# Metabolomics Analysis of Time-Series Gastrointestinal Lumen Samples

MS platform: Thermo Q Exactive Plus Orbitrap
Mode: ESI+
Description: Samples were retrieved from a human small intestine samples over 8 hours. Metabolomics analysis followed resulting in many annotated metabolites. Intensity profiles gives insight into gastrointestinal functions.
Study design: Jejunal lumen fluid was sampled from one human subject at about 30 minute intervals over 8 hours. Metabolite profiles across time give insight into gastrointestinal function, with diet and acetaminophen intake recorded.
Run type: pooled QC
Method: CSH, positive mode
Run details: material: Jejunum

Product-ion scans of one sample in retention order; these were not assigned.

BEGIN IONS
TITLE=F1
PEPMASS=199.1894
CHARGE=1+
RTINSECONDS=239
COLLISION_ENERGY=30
74.0967 1
199.1895 100
END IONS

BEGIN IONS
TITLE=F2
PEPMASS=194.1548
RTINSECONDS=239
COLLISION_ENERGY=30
98.0603 1
135.0446 5
194.1546 100
END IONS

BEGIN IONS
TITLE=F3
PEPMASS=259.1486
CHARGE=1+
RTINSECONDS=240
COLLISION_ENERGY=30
110.0342 93
202.8506 92
257.1159 100
END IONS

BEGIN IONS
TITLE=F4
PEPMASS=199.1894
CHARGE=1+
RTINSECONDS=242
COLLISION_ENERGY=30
74.0969 1
100.0762 1
199.1895 100
END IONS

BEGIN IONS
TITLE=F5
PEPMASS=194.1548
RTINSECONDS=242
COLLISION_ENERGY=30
98.0606 1
135.0447 4
194.1547 100
END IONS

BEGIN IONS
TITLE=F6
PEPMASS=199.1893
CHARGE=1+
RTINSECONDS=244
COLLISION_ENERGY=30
74.0966 1
83.0858 1
100.0759 1
199.1895 100
END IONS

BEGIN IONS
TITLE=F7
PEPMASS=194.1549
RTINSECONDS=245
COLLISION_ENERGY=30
98.0602 1
135.0446 4
194.1547 100
END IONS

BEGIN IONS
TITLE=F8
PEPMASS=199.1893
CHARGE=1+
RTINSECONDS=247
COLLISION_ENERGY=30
74.0966 1
83.0858 1
100.0761 1
199.1895 100
END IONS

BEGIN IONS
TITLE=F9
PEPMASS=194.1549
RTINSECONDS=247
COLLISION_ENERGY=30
98.0602 1
135.0446 4
194.1547 100
END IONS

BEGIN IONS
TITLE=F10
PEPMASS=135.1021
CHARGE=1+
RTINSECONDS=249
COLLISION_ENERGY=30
135.0555 100
END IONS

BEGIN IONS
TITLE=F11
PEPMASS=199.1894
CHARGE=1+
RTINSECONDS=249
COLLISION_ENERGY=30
74.0965 1
199.1894 100
END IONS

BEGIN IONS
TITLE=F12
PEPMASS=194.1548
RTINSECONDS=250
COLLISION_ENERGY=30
98.0601 1
135.0446 4
194.1547 100
END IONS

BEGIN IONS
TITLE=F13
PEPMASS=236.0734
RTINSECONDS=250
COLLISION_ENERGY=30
104.0712 39
141.0011 22
219.0481 100
236.0726 23
END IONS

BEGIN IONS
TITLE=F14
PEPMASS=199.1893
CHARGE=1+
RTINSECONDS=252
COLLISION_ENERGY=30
74.0967 1
83.0857 1
199.1895 100
END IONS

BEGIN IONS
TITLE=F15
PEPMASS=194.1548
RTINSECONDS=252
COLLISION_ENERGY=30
98.0601 1
135.0444 4
194.1547 100
END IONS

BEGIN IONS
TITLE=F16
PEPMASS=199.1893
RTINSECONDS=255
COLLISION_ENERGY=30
74.0966 1
100.0757 1
199.1894 100
END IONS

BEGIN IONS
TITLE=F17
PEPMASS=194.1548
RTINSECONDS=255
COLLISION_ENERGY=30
98.0604 1
135.0447 4
194.1547 100
END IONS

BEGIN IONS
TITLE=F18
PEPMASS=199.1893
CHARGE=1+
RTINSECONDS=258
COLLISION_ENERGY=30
74.0968 1
83.0859 1
100.0759 1
197.0409 1
199.1894 100
END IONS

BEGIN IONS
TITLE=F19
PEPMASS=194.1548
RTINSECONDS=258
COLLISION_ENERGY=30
98.0602 1
135.0444 4
194.1547 100
END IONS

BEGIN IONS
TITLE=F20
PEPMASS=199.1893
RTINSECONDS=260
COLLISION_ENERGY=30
74.0967 1
83.0859 1
100.0760 1
199.1895 100
END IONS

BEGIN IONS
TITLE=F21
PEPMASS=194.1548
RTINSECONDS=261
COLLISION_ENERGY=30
98.0602 1
135.0446 4
194.1547 100
END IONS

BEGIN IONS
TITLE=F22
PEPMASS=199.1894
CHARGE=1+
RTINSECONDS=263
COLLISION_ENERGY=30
74.0965 1
197.0552 1
199.1895 100
END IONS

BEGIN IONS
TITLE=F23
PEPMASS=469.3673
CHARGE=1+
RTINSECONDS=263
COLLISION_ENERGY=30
97.9784 2
103.0342 2
128.9541 2
132.9180 2
168.9660 2
170.1389 2
197.2255 2
199.2066 2
329.1725 9
469.3630 100
END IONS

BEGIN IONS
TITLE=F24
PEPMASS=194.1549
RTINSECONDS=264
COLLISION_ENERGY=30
98.0604 1
135.0444 4
194.1547 100
END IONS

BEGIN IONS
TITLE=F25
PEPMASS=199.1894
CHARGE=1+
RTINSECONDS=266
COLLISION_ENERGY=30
74.0966 1
199.1895 100
END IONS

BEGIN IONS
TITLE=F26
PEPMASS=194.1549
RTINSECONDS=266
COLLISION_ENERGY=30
98.0602 1
135.0444 4
194.1547 100
END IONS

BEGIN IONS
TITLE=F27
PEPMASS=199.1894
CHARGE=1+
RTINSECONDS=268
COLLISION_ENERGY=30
74.0966 1
83.0857 1
199.1895 100
END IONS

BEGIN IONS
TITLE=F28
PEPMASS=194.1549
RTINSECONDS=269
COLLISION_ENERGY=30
98.0605 1
135.0446 4
194.1547 100
END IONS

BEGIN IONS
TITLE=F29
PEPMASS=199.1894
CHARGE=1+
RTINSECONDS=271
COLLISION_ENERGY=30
74.0966 1
83.0857 1
111.1177 1
199.1895 100
END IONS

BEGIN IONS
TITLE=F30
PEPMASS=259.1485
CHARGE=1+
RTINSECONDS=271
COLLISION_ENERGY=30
191.0287 73
234.2520 80
259.1498 100
END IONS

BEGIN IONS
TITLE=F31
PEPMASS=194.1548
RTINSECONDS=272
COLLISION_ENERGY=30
98.0604 1
135.0446 4
194.1547 100
END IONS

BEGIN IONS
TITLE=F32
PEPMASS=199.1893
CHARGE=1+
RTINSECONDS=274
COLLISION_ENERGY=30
74.0968 1
83.0858 1
199.1894 100
END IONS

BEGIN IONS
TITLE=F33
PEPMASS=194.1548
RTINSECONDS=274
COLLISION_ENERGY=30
98.0601 1
135.0447 4
194.1547 100
END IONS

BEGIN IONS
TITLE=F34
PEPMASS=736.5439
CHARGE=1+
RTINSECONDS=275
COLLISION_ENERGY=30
436.2836 2
454.2944 43
736.5430 100
END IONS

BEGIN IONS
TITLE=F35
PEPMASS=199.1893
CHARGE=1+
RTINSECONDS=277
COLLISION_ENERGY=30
74.0967 1
83.0858 1
199.1895 100
END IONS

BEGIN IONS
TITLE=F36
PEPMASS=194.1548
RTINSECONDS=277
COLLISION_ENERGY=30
98.0602 1
135.0446 3
194.1547 100
END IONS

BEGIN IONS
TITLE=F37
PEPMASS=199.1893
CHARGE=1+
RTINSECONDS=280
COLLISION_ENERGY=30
74.0968 1
100.0761 1
199.1894 100
END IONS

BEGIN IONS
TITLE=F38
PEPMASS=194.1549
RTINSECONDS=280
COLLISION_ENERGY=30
98.0603 1
135.0444 4
194.1546 100
END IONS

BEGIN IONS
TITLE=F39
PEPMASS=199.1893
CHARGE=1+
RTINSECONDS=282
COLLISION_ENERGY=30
74.0965 1
83.0859 1
199.1893 100
END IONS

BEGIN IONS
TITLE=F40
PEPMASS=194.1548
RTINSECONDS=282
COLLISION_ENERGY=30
98.0603 1
135.0444 4
194.1546 100
END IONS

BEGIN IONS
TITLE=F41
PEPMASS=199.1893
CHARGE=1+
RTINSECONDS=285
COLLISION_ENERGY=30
74.0966 1
199.1894 100
END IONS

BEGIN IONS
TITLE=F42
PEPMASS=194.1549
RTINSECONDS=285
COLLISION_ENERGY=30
98.0602 1
135.0447 4
194.1547 100
END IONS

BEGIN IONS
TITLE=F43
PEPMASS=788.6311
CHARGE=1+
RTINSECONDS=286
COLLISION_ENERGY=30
86.0967 10
104.1074 2
125.0006 4
184.0741 100
788.6328 5
END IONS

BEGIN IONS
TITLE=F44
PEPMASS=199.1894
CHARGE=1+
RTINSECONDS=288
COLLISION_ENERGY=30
74.0967 1
83.0856 1
199.1894 100
END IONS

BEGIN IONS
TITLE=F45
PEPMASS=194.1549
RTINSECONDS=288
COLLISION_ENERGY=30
98.0604 1
135.0446 4
194.1547 100
END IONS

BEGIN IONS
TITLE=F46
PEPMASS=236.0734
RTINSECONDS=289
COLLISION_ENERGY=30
104.0709 45
115.1411 6
141.0009 21
219.0481 100
236.0718 7
END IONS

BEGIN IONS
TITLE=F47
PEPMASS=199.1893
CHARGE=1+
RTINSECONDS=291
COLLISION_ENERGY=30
74.0967 1
199.1894 100
END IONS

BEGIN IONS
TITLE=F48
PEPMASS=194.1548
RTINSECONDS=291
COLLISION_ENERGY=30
98.0604 1
135.0447 4
194.1547 100
END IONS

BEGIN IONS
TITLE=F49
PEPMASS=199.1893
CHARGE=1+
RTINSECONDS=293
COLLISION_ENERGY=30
74.0965 1
83.0859 1
199.1895 100
END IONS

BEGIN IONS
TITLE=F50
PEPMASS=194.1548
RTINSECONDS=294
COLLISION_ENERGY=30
98.0603 1
135.0445 4
194.1548 100
END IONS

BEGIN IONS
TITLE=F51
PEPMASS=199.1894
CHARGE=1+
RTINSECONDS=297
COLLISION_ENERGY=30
74.0965 1
199.1895 100
END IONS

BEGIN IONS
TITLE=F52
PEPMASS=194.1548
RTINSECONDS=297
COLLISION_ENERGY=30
84.0445 1
98.0602 1
135.0445 4
194.1547 100
END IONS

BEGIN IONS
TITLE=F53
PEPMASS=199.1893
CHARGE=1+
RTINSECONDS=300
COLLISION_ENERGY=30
74.0967 1
199.1894 100
END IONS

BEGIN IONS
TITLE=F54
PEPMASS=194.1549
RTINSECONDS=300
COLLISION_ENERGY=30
98.0603 1
135.0446 4
194.1547 100
END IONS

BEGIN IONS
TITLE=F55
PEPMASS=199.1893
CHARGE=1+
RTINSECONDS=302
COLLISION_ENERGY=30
74.0967 1
83.0857 1
199.1895 100
END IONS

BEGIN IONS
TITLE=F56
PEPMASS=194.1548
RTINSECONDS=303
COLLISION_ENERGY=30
98.0603 1
135.0446 5
194.1547 100
END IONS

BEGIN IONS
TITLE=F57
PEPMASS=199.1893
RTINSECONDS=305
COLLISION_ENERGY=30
74.0968 1
83.0858 1
199.1894 100
END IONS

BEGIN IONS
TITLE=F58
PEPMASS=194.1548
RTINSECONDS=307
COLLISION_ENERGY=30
98.0603 1
135.0445 4
194.1547 100
END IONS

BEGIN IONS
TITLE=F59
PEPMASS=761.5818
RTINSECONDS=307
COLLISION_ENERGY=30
86.0967 14
87.0999 4
125.0003 6
146.9824 4
184.0741 100
185.0775 36
186.0784 27
187.0813 3
761.5815 12
END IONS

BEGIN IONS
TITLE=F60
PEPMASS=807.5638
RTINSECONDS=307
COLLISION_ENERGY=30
71.0731 2
86.0967 25
146.9822 24
184.0745 5
516.5159 4
534.5259 2
556.5084 87
680.5013 71
739.5752 100
END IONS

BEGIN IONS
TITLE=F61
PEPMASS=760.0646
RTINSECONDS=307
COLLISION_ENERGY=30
86.0968 10
125.0003 5
184.0741 100
185.0775 15
END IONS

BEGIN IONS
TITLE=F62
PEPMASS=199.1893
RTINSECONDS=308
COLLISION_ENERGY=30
74.0967 1
199.1895 100
END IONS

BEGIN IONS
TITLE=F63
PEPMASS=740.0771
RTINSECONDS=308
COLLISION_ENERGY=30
71.0733 5
86.0967 44
146.9823 41
294.2809 3
516.5152 4
534.5254 2
556.5085 100
557.5120 30
680.5018 90
681.5049 28
END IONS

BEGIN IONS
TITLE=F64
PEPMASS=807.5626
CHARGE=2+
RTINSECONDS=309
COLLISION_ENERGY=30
82.1713 3
86.0967 16
146.9823 15
184.0744 2
556.5085 60
680.5015 60
739.5753 100
740.5759 2
END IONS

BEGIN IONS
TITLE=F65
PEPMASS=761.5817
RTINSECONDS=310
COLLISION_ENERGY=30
86.0968 14
87.1000 4
125.0003 5
146.9824 5
184.0741 100
185.0777 38
186.0786 27
187.0825 4
681.5065 2
761.5807 11
END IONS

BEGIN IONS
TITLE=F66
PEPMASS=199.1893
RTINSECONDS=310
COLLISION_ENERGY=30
74.0966 1
83.0858 1
199.1895 100
END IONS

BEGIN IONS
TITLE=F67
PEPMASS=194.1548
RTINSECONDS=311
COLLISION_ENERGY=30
98.0604 1
135.0447 4
194.1548 100
END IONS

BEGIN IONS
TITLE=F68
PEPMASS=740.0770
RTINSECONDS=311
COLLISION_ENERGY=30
71.0732 4
86.0967 42
146.9823 43
294.2811 3
516.5175 4
534.5266 2
556.5085 100
557.5120 33
680.5017 100
681.5048 35
END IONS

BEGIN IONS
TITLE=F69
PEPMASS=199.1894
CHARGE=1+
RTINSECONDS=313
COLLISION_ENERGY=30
74.0965 1
83.0857 1
199.1895 100
END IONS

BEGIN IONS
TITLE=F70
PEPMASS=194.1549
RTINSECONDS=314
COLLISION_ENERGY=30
98.0603 1
135.0446 4
194.1548 100
END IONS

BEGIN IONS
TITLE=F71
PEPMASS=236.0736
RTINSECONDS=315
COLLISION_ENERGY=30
95.0494 11
104.0710 56
141.0015 24
219.0480 100
236.0720 8
END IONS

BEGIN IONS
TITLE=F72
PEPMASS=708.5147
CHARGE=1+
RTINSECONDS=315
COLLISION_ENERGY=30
102.1281 100
END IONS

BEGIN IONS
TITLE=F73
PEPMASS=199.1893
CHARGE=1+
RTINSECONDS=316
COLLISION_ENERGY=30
74.0967 1
83.0858 1
199.1894 100
END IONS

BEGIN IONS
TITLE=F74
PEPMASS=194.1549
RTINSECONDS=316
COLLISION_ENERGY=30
98.0603 1
135.0446 4
194.1548 100
END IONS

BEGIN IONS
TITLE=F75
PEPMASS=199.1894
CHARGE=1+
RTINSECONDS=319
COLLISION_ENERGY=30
74.0967 1
84.0889 1
199.1895 100
END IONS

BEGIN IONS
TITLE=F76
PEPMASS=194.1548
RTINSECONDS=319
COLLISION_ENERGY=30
98.0602 1
135.0446 4
194.1547 100
END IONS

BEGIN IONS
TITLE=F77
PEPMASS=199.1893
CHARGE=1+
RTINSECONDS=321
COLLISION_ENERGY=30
74.0966 1
199.1894 100
END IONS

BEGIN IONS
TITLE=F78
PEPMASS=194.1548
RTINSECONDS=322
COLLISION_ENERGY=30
98.0603 1
135.0446 4
194.1547 100
END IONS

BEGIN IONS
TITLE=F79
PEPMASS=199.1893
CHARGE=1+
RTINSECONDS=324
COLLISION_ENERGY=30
74.0967 1
199.1894 100
END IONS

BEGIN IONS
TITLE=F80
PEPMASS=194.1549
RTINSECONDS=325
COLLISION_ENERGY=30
98.0602 1
135.0444 4
194.1547 100
END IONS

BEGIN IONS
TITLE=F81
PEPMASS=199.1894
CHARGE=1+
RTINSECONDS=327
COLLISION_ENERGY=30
74.0966 1
199.1895 100
END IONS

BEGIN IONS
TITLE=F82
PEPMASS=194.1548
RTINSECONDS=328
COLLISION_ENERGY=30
98.0603 1
135.0445 3
194.1546 100
END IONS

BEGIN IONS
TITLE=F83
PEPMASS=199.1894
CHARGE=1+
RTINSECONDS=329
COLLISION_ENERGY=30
74.0966 1
199.1895 100
END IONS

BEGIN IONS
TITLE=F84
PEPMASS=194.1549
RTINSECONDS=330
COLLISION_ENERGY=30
98.0602 1
135.0445 4
194.1546 100
END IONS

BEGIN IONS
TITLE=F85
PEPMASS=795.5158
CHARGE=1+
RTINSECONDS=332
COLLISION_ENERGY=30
176.9933 6
198.9751 100
216.9855 7
315.2290 5
451.2201 7
503.2762 6
525.2603 5
721.4766 2
795.5151 96
END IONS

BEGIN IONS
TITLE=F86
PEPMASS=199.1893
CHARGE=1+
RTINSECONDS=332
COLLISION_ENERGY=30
74.0965 1
83.0858 1
199.1895 100
END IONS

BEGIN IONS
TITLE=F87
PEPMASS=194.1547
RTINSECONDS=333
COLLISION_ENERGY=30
84.0445 1
98.0602 1
135.0447 4
194.1547 100
END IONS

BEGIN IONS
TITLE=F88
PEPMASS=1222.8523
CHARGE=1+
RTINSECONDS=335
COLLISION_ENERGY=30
135.8677 3
219.1753 8
251.8725 2
563.2297 3
619.2917 3
675.3553 4
729.2932 4
731.4138 7
1218.8788 2
1222.8522 100
END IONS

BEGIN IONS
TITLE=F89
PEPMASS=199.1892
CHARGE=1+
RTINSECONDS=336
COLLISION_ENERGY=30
74.0966 1
199.1895 100
END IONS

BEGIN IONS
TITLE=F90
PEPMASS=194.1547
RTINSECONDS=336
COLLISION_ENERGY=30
98.0604 1
135.0446 4
194.1547 100
END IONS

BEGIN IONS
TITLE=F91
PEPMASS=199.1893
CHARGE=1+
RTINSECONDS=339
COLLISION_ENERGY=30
74.0965 1
83.0858 1
199.1895 100
END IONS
